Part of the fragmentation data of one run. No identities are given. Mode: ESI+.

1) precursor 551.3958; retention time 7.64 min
# dominant
337.205,374.257
# major
149.012,197.119,319.195,355.215,374.765
# minor
131.003,163.146,167.023,206.130,243.141,280.261,338.212,339.216,375.263,393.234
# trace
95.084,189.164,263.244,264.244,337.274

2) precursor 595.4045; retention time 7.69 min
# dominant
317.179,335.190
# minor
318.183,336.194
# trace
301.201,337.198

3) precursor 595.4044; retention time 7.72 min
# dominant
317.179,335.189
# minor
184.071,318.180,336.194

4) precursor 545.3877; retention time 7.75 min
# dominant
317.180,335.188
# minor
141.071,318.179,336.196,353.198
# trace
184.073,355.225

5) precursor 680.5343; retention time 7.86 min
# dominant
353.266
# major
350.258
# minor
112.027,231.142,350.760,354.268
# trace
223.049

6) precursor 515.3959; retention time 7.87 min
# dominant
112.028,223.048,231.143,331.215
# major
167.024,313.201,350.258,387.241,405.255
# minor
114.025,121.029,131.002,149.013,185.030,239.232,295.200,314.272,332.218,333.224,349.229,388.239,406.258

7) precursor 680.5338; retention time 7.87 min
# dominant
353.266
# minor
231.143,350.257,350.760,354.271
# trace
223.048

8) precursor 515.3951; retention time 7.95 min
# dominant
223.048,231.142,331.215
# major
112.027,167.022,313.204,313.271,350.257,350.758,387.240
# minor
109.104,131.002,149.016,295.196,296.201,314.207,332.224,349.227,351.262,388.247,405.250,406.257

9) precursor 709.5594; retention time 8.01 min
# dominant
353.266,379.282
# major
354.269,380.287

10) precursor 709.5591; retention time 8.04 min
# dominant
353.266,379.283
# minor
354.271,380.286
# trace
381.288

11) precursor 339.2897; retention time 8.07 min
# dominant
174.990,189.005,337.204
# major
128.984,131.001,140.985,142.976,157.015,165.020,166.997,169.015,170.996,171.029,185.013,187.003,191.003,319.196
# minor
132.996,149.012,153.992,156.989,320.196

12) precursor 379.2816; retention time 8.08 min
# dominant
379.281
# minor
157.008,171.002,172.990,181.020,189.009,190.999,195.067,209.051,213.051,218.992,221.083,227.049,232.070,280.089,297.161,319.190,335.155,336.167,337.166,337.207,353.186

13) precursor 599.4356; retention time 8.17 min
# dominant
337.205
# major
319.194
# minor
338.208,355.217,356.224

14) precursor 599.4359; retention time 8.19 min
# dominant
337.205
# major
319.198,338.207,355.217
# trace
320.198

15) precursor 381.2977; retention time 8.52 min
# dominant
170.995,174.989,185.012,189.007,199.026,203.020
# major
130.999,140.983,142.999,149.009,153.020,161.007,167.038,172.995,176.984,181.051,185.049,187.008,191.004,195.063,217.037,239.057

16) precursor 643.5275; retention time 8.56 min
# dominant
643.530
# minor
121.026,133.976,184.071,225.086,227.035,235.039,258.110,266.264,308.124,337.092,339.284,340.178,341.259,345.222,361.336,641.415
# trace
171.034,185.074,327.218,339.224,641.942

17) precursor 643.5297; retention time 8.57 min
# dominant
184.076,643.529
# major
641.433,641.935
# minor
121.099,185.045,226.062,259.113,264.280,270.845,322.231,339.284,361.267,365.110,427.162,560.713,609.013,628.184
# trace
318.919,640.738

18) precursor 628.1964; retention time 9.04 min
# dominant
355.070
# major
223.063,225.042,285.013,299.063,359.027
# minor
167.056,224.064,226.058,266.998,281.049,286.005,297.081,300.066,301.052,303.022,341.017,356.071,357.074,360.028,371.101,373.098

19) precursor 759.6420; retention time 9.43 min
# dominant
184.073
# minor
185.077,757.518,758.028

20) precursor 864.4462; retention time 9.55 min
# dominant
264.268
# major
520.504
# minor
252.269,265.273,282.284,283.284,490.143,502.494,503.500,521.519,601.512,682.580,844.613,845.631,860.430
# trace
490.507,494.164,642.507,828.413,846.644,861.413

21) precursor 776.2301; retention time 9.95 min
# dominant
299.062,355.069
# major
223.063,285.007,356.072,359.030,371.101,429.085
# minor
225.044,281.051,297.088,300.059,341.021,357.069,360.026,361.024,372.102,373.079,374.082,430.086,431.087,445.123

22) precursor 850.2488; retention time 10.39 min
# dominant
299.065,355.069
# major
285.009,356.070,357.068,359.028,371.099
# minor
167.056,207.036,223.063,225.045,281.052,297.083,301.058,303.020,341.012,360.015,361.025,373.082,429.085,430.090,446.127

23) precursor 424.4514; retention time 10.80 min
# dominant
424.453
# major
200.201
# minor
115.073,133.977,139.037,172.171,228.236
# trace
157.014,164.012,166.985,310.171

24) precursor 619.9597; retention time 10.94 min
# dominant
540.003
# major
393.967,475.994,477.989,558.016
# minor
199.024,247.210,248.983,285.241,291.228,309.958,311.954,337.171,337.273,351.957,373.963,394.971,413.974,415.969,455.989,541.010,617.241

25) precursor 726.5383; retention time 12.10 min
# dominant
337.272
# major
338.278,585.525
# minor
91.054,99.084,115.076,121.099,184.071,191.185,266.282,292.299,305.279,339.276,390.277,680.521
# trace
105.068,135.115,175.145,190.176,297.968,365.287,589.508

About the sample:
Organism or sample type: Homo sapiens
Instrument: maXis
Study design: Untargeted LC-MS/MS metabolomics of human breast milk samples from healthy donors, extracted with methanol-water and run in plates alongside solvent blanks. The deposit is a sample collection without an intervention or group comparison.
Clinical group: healthy
Method: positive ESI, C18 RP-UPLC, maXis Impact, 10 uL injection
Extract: methanol-water (4:1)
Material: breast milk
Tags: breast milk, GNPS, SEED CMI
